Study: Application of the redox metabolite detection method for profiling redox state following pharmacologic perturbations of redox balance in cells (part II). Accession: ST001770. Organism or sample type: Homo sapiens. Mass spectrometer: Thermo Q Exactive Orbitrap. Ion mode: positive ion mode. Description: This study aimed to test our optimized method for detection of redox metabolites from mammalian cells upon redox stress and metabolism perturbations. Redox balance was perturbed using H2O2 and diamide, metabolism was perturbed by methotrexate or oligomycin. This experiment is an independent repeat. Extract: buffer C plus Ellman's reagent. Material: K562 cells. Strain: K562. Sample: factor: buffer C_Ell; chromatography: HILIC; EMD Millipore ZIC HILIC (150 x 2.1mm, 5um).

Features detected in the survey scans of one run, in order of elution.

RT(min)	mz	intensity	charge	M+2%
18.88	526.830	1.7e5	-	-
18.88	717.831	1.6e5	-	-
18.88	739.312	1.6e5	-	-
18.88	475.873	1.5e5	-	-
18.88	761.793	1.5e5	-	-
18.88	235.012	1.2e5	-	-
18.88	970.745	1.1e5	-	-
18.88	414.849	1.1e5	-	-
18.88	70.753	1.1e5	-	-
18.88	394.365	8.6e4	-	-
18.92	707.810	1.0e6	-	-
18.92	623.828	9.9e5	1	-
18.92	643.837	9.7e5	-	-
18.92	696.819	9.6e5	-	-
18.92	212.935	9.6e5	-	-
18.92	601.846	9.2e5	-	-
18.92	497.855	8.8e5	-	-
18.92	519.838	8.5e5	-	-
18.92	687.800	8.0e5	-	-
18.92	603.819	7.8e5	-	-
18.92	413.859	7.7e5	-	-
18.92	685.828	7.6e5	-	-
18.92	656.801	7.3e5	-	-
18.92	528.855	7.1e5	-	-
18.92	771.783	6.9e5	-	-
18.92	360.877	6.9e5	-	-
18.92	780.800	6.8e5	-	-
18.92	398.884	6.6e5	-	-
18.92	791.792	6.5e5	-	-
18.92	928.757	6.5e5	-	-
18.92	667.792	6.4e5	-	-
18.92	813.774	6.3e5	-	-
18.92	886.765	6.0e5	-	-
18.92	358.917	5.9e5	-	-
18.92	234.905	5.9e5	-	-
18.92	751.773	5.9e5	-	-
18.92	234.908	5.6e5	-	-
18.92	625.785	5.4e5	-	-
18.92	274.894	5.4e5	-	-
18.92	932.702	5.4e5	-	-
18.92	833.784	4.9e5	-	-
18.92	274.935	4.8e5	-	-
18.92	870.701	4.8e5	-	-
18.92	864.782	4.7e5	-	-
18.92	884.792	4.7e5	-	-
18.92	811.801	4.0e5	-	-
18.92	835.755	4.0e5	-	-
18.92	968.773	3.9e5	-	-
18.92	855.765	3.9e5	-	-
18.92	762.764	3.5e5	-	-
18.92	610.863	3.4e5	-	-
18.92	888.738	3.3e5	-	-
18.92	948.763	2.9e5	-	-
18.92	464.856	2.6e5	-	-
18.92	677.310	2.4e5	-	-
18.92	404.886	2.4e5	-	-
18.92	758.818	2.4e5	-	-
18.92	895.782	2.4e5	-	-
18.92	509.348	2.3e5	-	-
18.92	697.320	2.2e5	-	-
18.92	866.723	2.2e5	-	-
18.92	846.745	2.0e5	-	-
18.92	728.321	2.0e5	-	-
18.92	778.828	1.9e5	-	-
18.92	102.974	1.9e5	-	-
18.92	157.083	1.8e5	-	-
18.92	613.339	1.8e5	-	-
18.92	317.915	1.7e5	-	-
18.92	615.310	1.6e5	-	-
18.92	753.744	1.6e5	-	-
18.92	655.329	1.4e5	-	-
18.92	73.196	1.4e5	-	-
18.92	129.154	1.3e5	-	-
18.92	75.200	1.1e5	-	-
18.92	85.219	9.6e4	-	-
18.96	561.828	1.0e6	-	-
18.96	844.774	9.9e5	1	-
18.96	605.791	9.8e5	-	-
18.96	212.032	9.6e5	-	-
18.96	718.801	9.1e5	-	-
18.96	466.841	8.5e5	-	-
18.96	749.800	7.7e5	-	-
18.96	550.837	7.6e5	-	-
18.96	727.819	7.4e5	-	-
18.96	645.810	6.6e5	-	-
18.96	802.783	6.3e5	-	-
18.96	800.810	6.3e5	-	-
18.96	729.792	6.2e5	-	-
18.96	875.774	6.0e5	-	-
18.96	477.846	6.0e5	-	-
18.96	583.810	6.0e5	-	-
18.96	793.765	5.8e5	-	-
18.96	897.755	5.8e5	-	-
18.96	316.187	5.7e5	1	-
18.96	954.683	5.3e5	-	-
18.96	824.765	5.1e5	-	-
18.96	709.782	5.0e5	-	-
18.96	866.756	5.0e5	-	-
18.96	848.718	5.0e5	-	-
18.96	128.914	5.0e5	-	-
18.96	674.837	4.8e5	-	-
18.96	711.755	4.5e5	-	-
18.96	590.855	4.5e5	-	-
18.96	950.738	4.3e5	-	-
18.96	694.846	4.1e5	-	-
18.96	740.783	4.1e5	-	-
18.96	910.720	3.7e5	-	-
18.96	853.792	3.7e5	-	-
18.96	340.860	3.3e5	-	-
18.96	917.765	3.0e5	-	-
18.96	340.864	2.6e5	-	-
18.96	647.782	2.5e5	-	-
18.96	822.741	2.5e5	-	-
18.96	877.745	2.4e5	-	-
18.96	582.272	2.2e5	-	-
18.96	624.329	2.2e5	2	-
18.96	990.754	2.2e5	-	-
18.96	908.745	2.1e5	-	-
18.96	689.773	2.1e5	-	-
18.96	731.760	1.9e5	-	-
18.96	976.663	1.8e5	-	-
18.96	616.814	1.7e5	-	-
18.96	834.285	1.7e5	-	-
18.96	70.754	1.6e5	-	-
18.96	425.365	1.6e5	-	-
18.96	604.320	1.5e5	-	-
18.96	425.286	1.5e5	-	-
18.96	72.758	1.2e5	-	-
18.96	560.356	1.2e5	-	-
18.96	80.085	1.2e5	-	-
18.96	72.757	7.9e4	-	-
18.99	559.855	6.5e5	-	-
18.99	413.872	5.7e5	-	-
18.99	572.820	2.9e5	-	-
18.99	274.889	2.1e5	-	-
18.99	488.868	1.2e5	-	-
18.99	307.895	1.1e5	-	-
18.99	80.084	7.5e4	-	-
19.03	403.885	4.3e5	-	-
19.03	837.726	3.0e5	-	-
19.03	815.746	3.0e5	-	-
19.03	320.903	2.4e5	-	-
19.03	739.812	2.4e5	-	-
19.03	721.776	2.3e5	-	-
19.03	447.347	1.9e5	-	-
19.03	128.970	1.9e5	-	-
19.03	571.347	1.8e5	-	-
19.03	128.939	1.6e5	-	-
19.03	84.963	1.3e5	-	-
19.03	75.199	8.7e4	-	-
19.06	582.338	3.0e5	-	-
19.06	700.765	2.1e5	-	-
19.06	784.745	1.9e5	-	-
19.06	562.329	1.7e5	-	-
19.06	937.774	1.4e5	-	-
19.06	602.347	1.4e5	-	-
19.06	308.885	1.3e5	-	-
19.06	128.754	1.3e5	-	-
19.06	540.348	1.2e5	-	-
19.06	719.803	1.1e5	-	-
19.10	128.961	4.2e5	-	-
19.10	128.961	2.8e5	-	-
19.10	128.915	2.6e5	-	-
19.10	128.963	1.9e5	-	-
19.10	625.800	1.9e5	-	-
19.10	365.126	1.3e5	-	-
19.10	378.878	8.6e4	-	-
19.10	128.927	7.5e4	-	-
19.10	657.302	6.6e4	-	-
19.13	582.272	1.9e5	-	-
19.13	268.893	1.6e5	-	-
19.13	186.912	1.5e5	-	-
19.13	919.737	1.1e5	-	-
19.13	307.895	1.0e5	-	-
19.13	312.907	9.2e4	-	-
19.17	286.928	1.2e5	-	-
19.17	374.857	9.9e4	-	-
19.17	127.039	6.3e4	-	-
19.17	136.950	5.8e4	-	-
19.17	405.199	5.5e4	-	-
19.17	138.102	5.0e4	-	-
19.20	729.244	2.7e5	1	-
19.20	707.262	1.6e5	-	-
19.20	484.895	1.1e5	-	-
19.20	140.068	7.9e4	-	-
19.20	113.107	5.5e4	-	-
19.20	484.843	5.4e4	-	-
19.24	685.280	3.5e5	1	-
19.24	343.645	2.2e5	-	-
19.24	625.787	1.0e5	-	-
19.24	186.944	7.0e4	-	-
19.24	538.163	5.0e4	-	-
19.28	162.929	1.2e5	-	-
19.28	176.092	6.1e4	-	-
19.31	142.948	8.4e4	-	-
19.31	215.223	5.4e4	-	-
19.35	228.195	5.0e4	-	-
19.39	502.812	2.1e5	-	-
19.39	674.747	1.1e5	-	-
19.39	652.764	7.3e4	-	-
